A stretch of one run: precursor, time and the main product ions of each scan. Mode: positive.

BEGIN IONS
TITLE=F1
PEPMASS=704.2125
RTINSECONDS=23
365.106 100
362.096 30
163.060 13
366.109 7
325.113 5
145.050 5
353.091 4
END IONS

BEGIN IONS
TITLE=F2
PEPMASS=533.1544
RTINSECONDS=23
362.097 100
272.065 43
191.038 37
353.090 33
200.045 27
263.059 25
281.071 23
182.033 20
321.047 14
344.085 12
END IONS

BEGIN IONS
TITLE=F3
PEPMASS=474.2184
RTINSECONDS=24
132.101 100
86.096 13
133.103 13
145.053 8
163.058 7
279.042 3
END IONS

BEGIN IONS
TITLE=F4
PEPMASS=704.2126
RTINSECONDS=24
365.105 100
362.096 32
163.059 13
366.109 6
325.113 5
145.049 5
353.092 4
363.100 3
204.086 3
END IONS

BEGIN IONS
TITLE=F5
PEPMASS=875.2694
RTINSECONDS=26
362.097 100
533.153 13
363.097 8
533.656 7
353.092 4
END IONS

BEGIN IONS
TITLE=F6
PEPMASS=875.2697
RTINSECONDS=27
362.096 100
533.157 13
363.099 8
353.091 5
533.654 5
364.094 3
END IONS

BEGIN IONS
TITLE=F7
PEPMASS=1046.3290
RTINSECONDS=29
362.097 100
533.155 40
533.658 19
365.106 19
534.154 8
363.099 8
343.122 6
325.115 5
163.060 4
END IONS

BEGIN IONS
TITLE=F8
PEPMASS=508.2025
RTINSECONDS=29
166.085 100
120.080 91
365.107 11
131.047 9
121.083 7
149.057 7
138.055 5
186.078 4
167.087 4
163.063 4
END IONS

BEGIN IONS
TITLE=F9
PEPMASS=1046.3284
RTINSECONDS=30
362.097 100
533.155 40
533.655 18
365.105 13
534.159 8
363.099 8
325.115 6
163.059 6
364.089 4
END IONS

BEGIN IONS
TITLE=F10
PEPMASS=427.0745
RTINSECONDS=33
279.037 100
261.028 67
189.006 30
321.049 22
185.011 18
201.004 18
237.031 15
262.029 14
195.003 14
255.045 11
END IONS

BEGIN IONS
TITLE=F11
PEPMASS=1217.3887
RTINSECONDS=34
362.097 100
533.155 78
365.106 25
533.658 24
343.124 17
534.162 14
704.708 13
876.289 12
704.226 11
204.089 11
END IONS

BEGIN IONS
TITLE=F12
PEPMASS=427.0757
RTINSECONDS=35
279.042 100
261.029 52
219.016 25
189.008 24
237.030 22
170.996 21
280.044 18
207.015 16
158.995 14
182.036 13
END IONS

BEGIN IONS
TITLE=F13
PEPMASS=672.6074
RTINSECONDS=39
362.096 100
272.069 29
353.093 28
281.071 19
191.037 16
182.034 13
263.061 12
354.092 11
365.104 10
279.034 9
END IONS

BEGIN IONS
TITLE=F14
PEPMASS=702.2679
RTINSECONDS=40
362.096 100
163.059 34
353.091 24
325.116 17
365.106 16
145.049 12
363.099 11
281.070 9
272.064 7
263.057 6
END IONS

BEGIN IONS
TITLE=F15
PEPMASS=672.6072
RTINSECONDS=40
362.096 100
353.092 47
272.065 38
281.069 26
263.059 24
191.036 24
200.047 22
344.087 20
483.101 11
321.049 11
END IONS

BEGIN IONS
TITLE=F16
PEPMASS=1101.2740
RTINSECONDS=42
603.145 100
759.160 73
483.110 25
435.057 20
437.062 19
362.094 17
365.109 16
760.175 16
761.168 16
604.139 15
END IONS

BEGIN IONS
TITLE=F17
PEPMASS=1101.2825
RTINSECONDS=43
603.146 100
759.165 39
604.148 33
365.108 24
417.055 22
483.098 21
435.051 18
761.165 15
760.177 14
437.059 10
END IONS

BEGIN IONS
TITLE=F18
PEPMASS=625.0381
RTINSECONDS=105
622.029 100
623.032 32
540.006 12
477.994 5
558.019 5
541.010 4
475.993 4
393.968 3
END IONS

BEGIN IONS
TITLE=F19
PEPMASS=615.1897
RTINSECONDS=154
337.106 100
301.074 19
338.111 16
302.073 9
339.108 7
END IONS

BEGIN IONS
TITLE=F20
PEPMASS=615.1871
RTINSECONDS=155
337.105 100
338.109 23
301.073 21
339.112 6
371.987 3
523.076 3
302.083 3
END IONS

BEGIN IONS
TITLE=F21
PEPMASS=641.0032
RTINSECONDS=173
602.026 100
622.030 76
603.034 64
582.033 45
240.985 43
641.011 41
434.385 40
405.014 38
477.979 37
518.893 36
END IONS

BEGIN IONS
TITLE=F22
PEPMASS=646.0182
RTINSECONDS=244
644.011 100
622.023 12
602.034 7
543.491 7
365.143 7
413.467 6
365.926 6
418.437 6
434.012 6
428.026 6
END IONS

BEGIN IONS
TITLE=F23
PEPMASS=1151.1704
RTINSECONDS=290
226.117 100
410.240 60
211.146 58
245.127 53
244.167 47
473.238 46
367.233 45
578.301 44
268.164 39
943.492 38
END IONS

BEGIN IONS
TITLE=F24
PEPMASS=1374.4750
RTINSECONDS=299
226.117 100
183.148 36
436.256 34
624.368 28
408.269 20
226.154 20
388.167 19
323.173 18
437.253 16
211.144 15
END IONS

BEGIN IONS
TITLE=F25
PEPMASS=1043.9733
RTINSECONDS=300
226.119 100
183.149 33
211.144 30
624.371 29
366.136 28
453.238 23
323.170 23
198.125 22
354.176 22
436.254 21
END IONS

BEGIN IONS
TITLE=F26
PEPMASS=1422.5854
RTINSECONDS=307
226.119 100
436.254 76
183.150 57
511.284 49
198.122 40
624.370 39
211.142 38
323.176 36
1408.074 32
697.370 26
END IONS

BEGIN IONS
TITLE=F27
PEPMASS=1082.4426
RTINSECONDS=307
226.118 100
183.150 56
624.372 31
453.247 29
507.223 28
436.253 26
354.178 25
197.129 22
309.152 20
231.118 20
END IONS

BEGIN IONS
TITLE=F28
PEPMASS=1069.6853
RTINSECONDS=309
226.118 100
211.143 67
183.148 51
511.283 33
323.168 31
436.256 30
110.070 27
226.156 23
169.133 22
753.444 22
END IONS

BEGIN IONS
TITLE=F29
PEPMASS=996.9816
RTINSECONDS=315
226.117 100
211.145 61
268.130 35
624.378 35
453.250 33
323.168 33
183.148 32
286.146 31
212.146 28
110.073 26
END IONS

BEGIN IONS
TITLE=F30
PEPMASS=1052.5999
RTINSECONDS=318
226.119 100
183.148 81
227.120 33
203.121 31
198.121 30
323.170 29
889.522 26
429.246 26
438.307 25
511.294 24
END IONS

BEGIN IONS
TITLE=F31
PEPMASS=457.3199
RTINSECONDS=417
275.152 100
293.165 24
257.141 13
239.133 12
276.158 10
294.166 7
277.155 6
335.183 4
311.182 3
277.186 3
END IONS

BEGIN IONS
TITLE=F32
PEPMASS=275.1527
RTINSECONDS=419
275.155 100
257.143 37
258.143 13
239.129 12
149.021 6
130.029 5
102.090 4
235.096 4
255.181 4
167.949 4
END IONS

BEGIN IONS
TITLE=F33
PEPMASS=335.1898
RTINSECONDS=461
335.190 100
317.180 71
333.153 22
164.998 12
179.004 11
157.014 11
161.009 10
186.993 8
318.185 8
329.120 8
END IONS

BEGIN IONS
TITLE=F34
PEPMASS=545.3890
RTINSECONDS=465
335.191 100
317.178 55
336.189 16
318.186 8
188.014 6
337.204 6
330.653 5
413.306 5
249.153 5
353.205 5
END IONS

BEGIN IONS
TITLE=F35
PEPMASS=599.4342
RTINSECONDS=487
337.205 100
319.195 27
355.218 17
338.211 15
356.226 5
320.198 3
END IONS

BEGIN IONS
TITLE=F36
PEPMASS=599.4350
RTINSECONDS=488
337.206 100
319.194 30
355.216 20
338.211 17
320.195 6
356.221 6
END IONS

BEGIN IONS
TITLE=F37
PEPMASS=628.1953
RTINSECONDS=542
355.071 100
223.064 63
225.041 54
299.062 54
359.032 41
356.071 37
285.007 27
266.996 26
286.011 18
373.077 17
END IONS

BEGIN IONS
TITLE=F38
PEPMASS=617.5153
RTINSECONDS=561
540.005 100
617.513 84
415.978 38
477.986 28
455.987 28
290.007 26
558.012 23
393.980 20
395.968 19
413.973 15
END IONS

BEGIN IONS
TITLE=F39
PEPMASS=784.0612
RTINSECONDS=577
184.074 100
601.520 6
603.536 6
621.424 5
185.074 4
447.297 4
505.339 4
END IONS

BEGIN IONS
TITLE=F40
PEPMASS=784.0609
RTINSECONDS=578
184.074 100
505.343 5
603.539 4
185.078 4
737.507 3
END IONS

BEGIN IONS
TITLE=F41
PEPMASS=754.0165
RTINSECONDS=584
533.329 100
87.044 67
117.091 66
417.246 57
649.408 50
515.316 41
591.370 39
341.197 37
708.461 35
157.125 35
END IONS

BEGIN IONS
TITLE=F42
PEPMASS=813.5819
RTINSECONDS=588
184.073 100
447.286 15
389.255 13
621.415 12
563.381 12
208.004 12
175.134 8
157.103 8
795.546 8
117.090 8
END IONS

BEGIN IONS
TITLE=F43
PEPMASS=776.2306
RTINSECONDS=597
355.070 100
299.063 72
359.027 50
371.103 46
223.066 36
356.068 34
285.009 29
225.044 27
373.086 25
357.069 24
END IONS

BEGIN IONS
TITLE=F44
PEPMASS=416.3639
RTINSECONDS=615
151.076 100
416.364 35
150.068 31
191.109 24
152.080 23
177.090 11
205.126 9
153.087 8
96.092 6
149.099 6
END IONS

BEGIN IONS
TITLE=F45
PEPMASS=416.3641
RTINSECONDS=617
151.075 100
416.366 26
150.068 26
191.106 23
152.078 13
163.076 12
205.119 9
135.081 7
177.093 5
111.042 5
END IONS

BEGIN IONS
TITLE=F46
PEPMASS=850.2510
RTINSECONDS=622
355.071 100
356.067 48
371.103 42
299.063 35
359.030 25
429.090 23
300.064 21
285.012 18
372.102 18
373.078 16
END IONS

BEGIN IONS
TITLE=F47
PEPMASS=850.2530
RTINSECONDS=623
355.069 100
359.033 71
356.070 58
299.061 44
285.010 35
223.060 31
371.105 31
357.069 27
281.054 25
429.088 24
END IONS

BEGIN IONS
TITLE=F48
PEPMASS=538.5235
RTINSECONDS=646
264.268 100
282.280 49
265.271 29
236.236 20
281.296 11
252.270 11
283.285 11
224.235 10
535.333 8
175.015 7
END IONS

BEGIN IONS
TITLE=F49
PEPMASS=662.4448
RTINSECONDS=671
495.266 100
551.328 72
552.337 42
439.201 41
607.384 34
496.265 33
608.399 16
447.299 10
384.138 9
440.219 8
END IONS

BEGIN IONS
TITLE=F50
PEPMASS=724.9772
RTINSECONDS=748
701.964 100
703.955 45
711.961 17
683.950 17
602.021 15
702.967 13
622.033 12
681.953 10
582.023 9
704.042 9
END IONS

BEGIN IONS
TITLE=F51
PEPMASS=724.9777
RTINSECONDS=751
701.960 100
703.954 41
683.952 25
711.961 21
702.973 15
602.015 14
724.973 11
540.005 10
622.030 9
132.974 9
END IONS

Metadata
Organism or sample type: Homo sapiens
Instrument: maXis
Extract: methanol-water (4:1)
Material: breast milk
Clinical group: healthy
Method: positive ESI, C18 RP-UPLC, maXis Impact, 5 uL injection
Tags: breast milk, GNPS, SEED CMI
